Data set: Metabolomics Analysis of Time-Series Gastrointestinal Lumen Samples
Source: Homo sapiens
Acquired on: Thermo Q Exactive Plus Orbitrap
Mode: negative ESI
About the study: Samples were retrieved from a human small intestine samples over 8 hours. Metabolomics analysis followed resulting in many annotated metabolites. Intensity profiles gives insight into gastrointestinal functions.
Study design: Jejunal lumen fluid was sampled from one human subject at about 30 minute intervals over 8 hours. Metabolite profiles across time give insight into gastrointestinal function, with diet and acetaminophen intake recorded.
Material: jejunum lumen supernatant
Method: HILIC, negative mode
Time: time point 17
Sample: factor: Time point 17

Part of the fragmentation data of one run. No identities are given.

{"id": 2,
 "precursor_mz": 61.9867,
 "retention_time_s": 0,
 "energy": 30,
 "ions": [[61.9867,100]]}

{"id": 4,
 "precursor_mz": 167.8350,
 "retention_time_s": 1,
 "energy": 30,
 "ions": [[132.8660,100],[167.8349,21]]}

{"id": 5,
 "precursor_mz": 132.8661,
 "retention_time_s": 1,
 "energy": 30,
 "ions": [[63.8073,1],[89.9056,1],[111.8338,1],[123.8788,1],[132.8660,100]]}

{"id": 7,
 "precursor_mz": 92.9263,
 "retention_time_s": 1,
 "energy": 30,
 "ions": [[52.6191,10],[82.0823,11],[88.7295,10],[92.9261,100]]}

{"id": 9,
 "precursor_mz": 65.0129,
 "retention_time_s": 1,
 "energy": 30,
 "ions": [[64.0051,4],[64.9442,1],[65.0128,100]]}

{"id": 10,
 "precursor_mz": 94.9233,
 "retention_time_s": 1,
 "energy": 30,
 "ions": [[76.9681,18],[91.9635,14],[94.9231,100]]}

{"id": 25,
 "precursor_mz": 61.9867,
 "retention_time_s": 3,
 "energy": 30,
 "ions": [[61.9867,100]]}

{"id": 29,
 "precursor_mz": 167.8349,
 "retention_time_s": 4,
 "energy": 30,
 "ions": [[132.8660,100],[167.8347,20]]}

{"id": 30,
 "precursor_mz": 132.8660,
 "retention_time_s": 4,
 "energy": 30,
 "ions": [[53.0742,1],[54.8260,1],[75.7283,1],[86.2990,1],[127.2521,2],[132.8660,100]]}

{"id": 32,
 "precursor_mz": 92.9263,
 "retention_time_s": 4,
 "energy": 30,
 "ions": [[65.0131,8],[79.9842,7],[87.0234,7],[88.8755,9],[92.9262,100]]}

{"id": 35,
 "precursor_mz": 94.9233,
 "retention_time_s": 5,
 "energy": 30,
 "ions": [[55.6654,12],[74.1735,12],[76.9683,27],[94.9233,100]]}

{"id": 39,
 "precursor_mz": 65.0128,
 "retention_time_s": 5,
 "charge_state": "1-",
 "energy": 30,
 "ions": [[64.0050,2],[65.0128,100]]}

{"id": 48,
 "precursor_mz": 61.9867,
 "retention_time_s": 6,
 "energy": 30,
 "ions": [[61.9867,100]]}

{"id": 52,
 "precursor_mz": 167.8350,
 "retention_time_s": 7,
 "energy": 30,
 "ions": [[132.8660,100],[167.8347,20]]}

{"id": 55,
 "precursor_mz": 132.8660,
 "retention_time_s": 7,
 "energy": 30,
 "ions": [[88.2875,1],[99.1971,1],[132.8660,100]]}

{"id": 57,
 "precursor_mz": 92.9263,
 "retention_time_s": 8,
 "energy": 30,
 "ions": [[57.4709,12],[60.1810,13],[63.0342,12],[68.7469,12],[92.9261,100]]}

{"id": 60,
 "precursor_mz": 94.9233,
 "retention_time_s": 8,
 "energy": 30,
 "ions": [[68.0244,14],[75.8961,16],[76.9683,32],[94.9232,100]]}

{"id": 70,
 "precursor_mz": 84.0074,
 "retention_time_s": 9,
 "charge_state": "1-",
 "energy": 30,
 "ions": [[74.8912,100]]}

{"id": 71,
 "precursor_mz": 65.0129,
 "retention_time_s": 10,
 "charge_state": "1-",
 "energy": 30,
 "ions": [[64.0050,2],[64.9442,1],[65.0128,100]]}

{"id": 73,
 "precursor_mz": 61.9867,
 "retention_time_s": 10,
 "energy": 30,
 "ions": [[61.9867,100]]}

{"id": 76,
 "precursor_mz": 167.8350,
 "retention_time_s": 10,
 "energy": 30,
 "ions": [[132.8660,100],[167.8350,19]]}

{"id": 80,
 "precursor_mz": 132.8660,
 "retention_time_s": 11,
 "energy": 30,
 "ions": [[50.8831,1],[77.9945,1],[109.0171,1],[129.8105,1],[132.8660,100]]}

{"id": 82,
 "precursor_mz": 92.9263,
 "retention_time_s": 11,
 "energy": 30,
 "ions": [[79.7855,8],[92.9263,100]]}

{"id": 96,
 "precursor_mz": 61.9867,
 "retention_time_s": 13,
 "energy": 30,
 "ions": [[61.9867,100]]}

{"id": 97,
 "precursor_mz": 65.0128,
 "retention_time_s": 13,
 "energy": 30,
 "ions": [[59.0108,1],[65.0128,100]]}

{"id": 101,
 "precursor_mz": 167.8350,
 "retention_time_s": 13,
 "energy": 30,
 "ions": [[132.8660,100],[167.8349,20]]}

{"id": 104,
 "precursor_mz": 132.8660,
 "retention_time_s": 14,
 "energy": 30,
 "ions": [[53.9662,2],[55.7144,1],[132.8660,100]]}

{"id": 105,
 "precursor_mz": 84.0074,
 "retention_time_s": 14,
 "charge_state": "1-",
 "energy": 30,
 "ions": [[71.1229,100]]}

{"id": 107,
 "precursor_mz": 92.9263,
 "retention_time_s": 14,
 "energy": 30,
 "ions": [[65.0128,10],[75.1080,9],[92.9265,100]]}

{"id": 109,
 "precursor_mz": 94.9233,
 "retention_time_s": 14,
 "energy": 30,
 "ions": [[75.7320,15],[76.9685,28],[94.9235,100]]}

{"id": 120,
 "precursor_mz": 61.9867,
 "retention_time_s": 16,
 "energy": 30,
 "ions": [[61.9867,100]]}

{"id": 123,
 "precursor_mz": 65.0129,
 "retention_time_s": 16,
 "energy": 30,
 "ions": [[64.0050,1],[65.0128,100]]}

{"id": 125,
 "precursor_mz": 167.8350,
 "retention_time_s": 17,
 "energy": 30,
 "ions": [[132.8660,100],[167.8350,20]]}

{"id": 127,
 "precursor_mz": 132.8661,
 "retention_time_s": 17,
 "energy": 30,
 "ions": [[63.8688,1],[69.9424,1],[74.5556,1],[107.1687,1],[111.4853,1],[124.8399,1],[132.8660,100]]}

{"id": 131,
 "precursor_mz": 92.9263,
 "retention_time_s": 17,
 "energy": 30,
 "ions": [[50.0280,8],[51.7545,8],[80.4852,10],[90.5168,9],[92.9262,100]]}

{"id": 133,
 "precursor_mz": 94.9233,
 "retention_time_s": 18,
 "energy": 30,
 "ions": [[76.9683,19],[94.9232,100]]}

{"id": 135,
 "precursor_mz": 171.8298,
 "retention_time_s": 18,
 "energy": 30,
 "ions": [[134.8636,100],[136.8610,100],[171.8295,39]]}

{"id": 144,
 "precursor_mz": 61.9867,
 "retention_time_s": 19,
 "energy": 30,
 "ions": [[61.9867,100]]}

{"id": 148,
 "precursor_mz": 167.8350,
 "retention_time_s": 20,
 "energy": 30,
 "ions": [[132.8660,100],[167.8349,18]]}

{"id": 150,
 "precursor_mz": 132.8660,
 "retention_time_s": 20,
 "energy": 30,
 "ions": [[81.7512,1],[82.6867,1],[132.8660,100]]}

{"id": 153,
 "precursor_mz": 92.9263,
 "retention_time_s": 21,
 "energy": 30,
 "ions": [[54.0681,13],[92.9263,100]]}

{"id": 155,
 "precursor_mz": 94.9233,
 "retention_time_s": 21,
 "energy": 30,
 "ions": [[75.7001,13],[76.9682,25],[78.3406,13],[94.9234,100]]}

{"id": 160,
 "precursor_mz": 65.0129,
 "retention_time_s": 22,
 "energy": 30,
 "ions": [[64.0050,4],[64.9442,1],[65.0128,100]]}

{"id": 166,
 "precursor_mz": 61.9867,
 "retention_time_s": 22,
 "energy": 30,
 "ions": [[61.9867,100]]}

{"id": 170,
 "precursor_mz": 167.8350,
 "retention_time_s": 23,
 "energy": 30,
 "ions": [[132.8660,100],[167.8349,21]]}

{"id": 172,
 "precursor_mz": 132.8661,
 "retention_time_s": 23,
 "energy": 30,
 "ions": [[58.4664,1],[73.6664,1],[76.2862,1],[99.9020,1],[101.2143,2],[132.8661,100]]}

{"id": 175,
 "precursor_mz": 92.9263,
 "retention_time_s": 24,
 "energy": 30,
 "ions": [[50.7019,10],[60.3041,8],[77.6139,9],[79.2843,9],[92.9262,100]]}

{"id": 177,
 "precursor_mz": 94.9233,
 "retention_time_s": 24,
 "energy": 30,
 "ions": [[57.0512,14],[59.9905,14],[76.9684,22],[94.9233,100]]}

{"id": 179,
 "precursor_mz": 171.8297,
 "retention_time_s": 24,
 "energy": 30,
 "ions": [[134.8635,100],[136.8610,95],[171.8297,46]]}

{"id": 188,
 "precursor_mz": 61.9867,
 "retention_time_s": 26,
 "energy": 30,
 "ions": [[61.9867,100]]}

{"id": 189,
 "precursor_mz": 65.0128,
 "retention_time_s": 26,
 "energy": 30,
 "ions": [[64.0051,2],[64.9440,2],[65.0128,100]]}

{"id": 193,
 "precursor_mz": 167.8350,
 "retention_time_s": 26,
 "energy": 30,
 "ions": [[132.8660,100],[167.8347,19]]}

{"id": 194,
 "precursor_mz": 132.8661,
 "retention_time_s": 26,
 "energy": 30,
 "ions": [[73.2050,1],[109.9188,1],[132.8660,100]]}

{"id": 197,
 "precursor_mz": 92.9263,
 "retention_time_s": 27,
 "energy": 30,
 "ions": [[53.8010,9],[55.4329,9],[59.1654,9],[62.7943,10],[76.6548,10],[86.4245,11],[92.9261,100]]}

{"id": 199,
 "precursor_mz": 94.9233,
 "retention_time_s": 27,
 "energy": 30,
 "ions": [[76.9682,32],[82.9821,16],[94.9231,100]]}

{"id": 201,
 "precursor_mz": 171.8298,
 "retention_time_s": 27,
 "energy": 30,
 "ions": [[134.8636,100],[136.8610,95],[171.8295,42]]}

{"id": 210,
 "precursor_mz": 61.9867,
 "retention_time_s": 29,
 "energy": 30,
 "ions": [[61.9867,100]]}

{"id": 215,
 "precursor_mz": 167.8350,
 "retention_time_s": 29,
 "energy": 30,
 "ions": [[132.8660,100],[167.8349,20]]}

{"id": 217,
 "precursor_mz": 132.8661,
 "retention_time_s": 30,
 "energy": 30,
 "ions": [[64.9393,1],[132.8661,100]]}

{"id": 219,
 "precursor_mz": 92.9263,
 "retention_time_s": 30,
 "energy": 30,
 "ions": [[62.8131,11],[63.8329,11],[74.0932,10],[92.9264,100]]}

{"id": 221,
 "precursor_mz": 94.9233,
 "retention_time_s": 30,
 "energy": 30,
 "ions": [[76.9685,21],[84.0846,12],[94.9231,100]]}

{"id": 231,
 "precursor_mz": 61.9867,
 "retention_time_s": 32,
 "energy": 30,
 "ions": [[61.9867,100]]}

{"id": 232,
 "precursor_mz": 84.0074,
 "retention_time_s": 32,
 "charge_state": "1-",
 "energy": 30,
 "ions": [[51.9839,96],[73.0618,100]]}

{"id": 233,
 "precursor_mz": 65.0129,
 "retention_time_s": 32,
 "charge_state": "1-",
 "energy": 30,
 "ions": [[53.9040,1],[65.0128,100]]}

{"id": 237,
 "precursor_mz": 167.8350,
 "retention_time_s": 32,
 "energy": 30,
 "ions": [[132.8660,100],[167.8350,20]]}

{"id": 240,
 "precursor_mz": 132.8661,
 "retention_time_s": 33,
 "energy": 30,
 "ions": [[71.0133,1],[80.9383,2],[83.9453,2],[132.8661,100]]}

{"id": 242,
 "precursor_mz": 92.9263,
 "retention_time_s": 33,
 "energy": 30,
 "ions": [[51.9224,10],[65.1571,12],[71.2039,11],[92.9262,100]]}

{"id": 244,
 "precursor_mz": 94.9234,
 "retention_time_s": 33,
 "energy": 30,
 "ions": [[74.4175,13],[76.3242,14],[76.9685,32],[77.6692,14],[94.9232,100]]}

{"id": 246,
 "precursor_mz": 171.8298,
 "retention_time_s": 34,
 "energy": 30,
 "ions": [[134.8636,100],[136.8610,96],[171.8300,42]]}

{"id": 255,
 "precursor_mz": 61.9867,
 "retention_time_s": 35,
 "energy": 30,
 "ions": [[61.9867,100]]}

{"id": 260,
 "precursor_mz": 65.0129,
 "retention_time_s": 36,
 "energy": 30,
 "ions": [[54.5592,1],[56.7679,1],[65.0128,100]]}

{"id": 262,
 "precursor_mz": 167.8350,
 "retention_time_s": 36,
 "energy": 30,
 "ions": [[132.8660,100],[167.8351,23]]}

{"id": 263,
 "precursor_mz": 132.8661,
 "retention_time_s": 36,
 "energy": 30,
 "ions": [[58.5840,2],[59.6807,2],[63.9350,1],[69.8150,1],[74.2194,1],[77.8136,1],[81.6748,1],[95.8140,1],[109.6604,1],[132.8660,100]]}

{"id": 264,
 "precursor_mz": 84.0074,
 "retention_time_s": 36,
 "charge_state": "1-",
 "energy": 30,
 "ions": [[50.8568,96],[51.1145,100],[56.6870,98]]}

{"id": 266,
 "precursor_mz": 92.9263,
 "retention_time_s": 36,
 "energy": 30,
 "ions": [[60.7455,8],[61.1023,9],[65.0124,10],[70.5731,9],[73.9142,10],[92.9264,100]]}

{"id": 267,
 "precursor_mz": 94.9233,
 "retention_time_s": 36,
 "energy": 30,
 "ions": [[55.9649,12],[60.0314,11],[76.9682,25],[94.9231,100]]}

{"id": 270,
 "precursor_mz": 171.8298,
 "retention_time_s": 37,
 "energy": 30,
 "ions": [[134.8635,97],[136.8610,100],[171.8298,40]]}

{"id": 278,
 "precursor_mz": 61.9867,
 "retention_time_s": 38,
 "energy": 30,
 "ions": [[61.9867,100]]}

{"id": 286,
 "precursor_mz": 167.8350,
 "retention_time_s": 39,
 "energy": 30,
 "ions": [[132.8660,100],[167.8349,22]]}

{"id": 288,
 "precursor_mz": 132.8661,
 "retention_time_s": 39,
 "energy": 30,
 "ions": [[69.8130,1],[76.2570,1],[112.8374,1],[132.8660,100]]}

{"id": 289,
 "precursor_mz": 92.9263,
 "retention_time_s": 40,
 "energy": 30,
 "ions": [[58.8394,12],[63.1618,13],[92.9263,100]]}

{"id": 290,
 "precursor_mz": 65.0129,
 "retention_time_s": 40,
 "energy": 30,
 "ions": [[52.5215,1],[55.0538,1],[65.0128,100]]}

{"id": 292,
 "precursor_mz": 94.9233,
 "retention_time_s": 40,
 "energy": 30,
 "ions": [[51.7361,15],[67.3458,16],[76.9682,30],[86.3077,13],[91.4172,16],[94.9233,100]]}

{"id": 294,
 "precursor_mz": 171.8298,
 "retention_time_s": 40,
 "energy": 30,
 "ions": [[134.8636,98],[136.8610,100],[171.8297,39]]}

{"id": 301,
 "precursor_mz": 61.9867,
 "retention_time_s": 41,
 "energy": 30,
 "ions": [[61.9867,100]]}

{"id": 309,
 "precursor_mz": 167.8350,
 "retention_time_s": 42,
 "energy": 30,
 "ions": [[132.8660,100],[167.8349,19]]}

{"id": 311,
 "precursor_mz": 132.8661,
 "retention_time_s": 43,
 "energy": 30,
 "ions": [[125.2521,2],[132.8660,100]]}

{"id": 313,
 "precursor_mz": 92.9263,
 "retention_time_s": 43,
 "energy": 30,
 "ions": [[52.1858,10],[66.8641,9],[92.9264,100]]}

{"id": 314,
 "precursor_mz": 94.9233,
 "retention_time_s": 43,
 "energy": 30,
 "ions": [[70.0308,10],[71.0569,11],[76.9685,26],[84.1061,11],[88.0673,15],[94.9234,100]]}

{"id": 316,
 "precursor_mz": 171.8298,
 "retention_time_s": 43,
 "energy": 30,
 "ions": [[134.8635,86],[136.8610,100],[171.8295,42]]}

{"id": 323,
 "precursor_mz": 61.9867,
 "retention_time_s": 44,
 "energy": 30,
 "ions": [[61.9867,100]]}
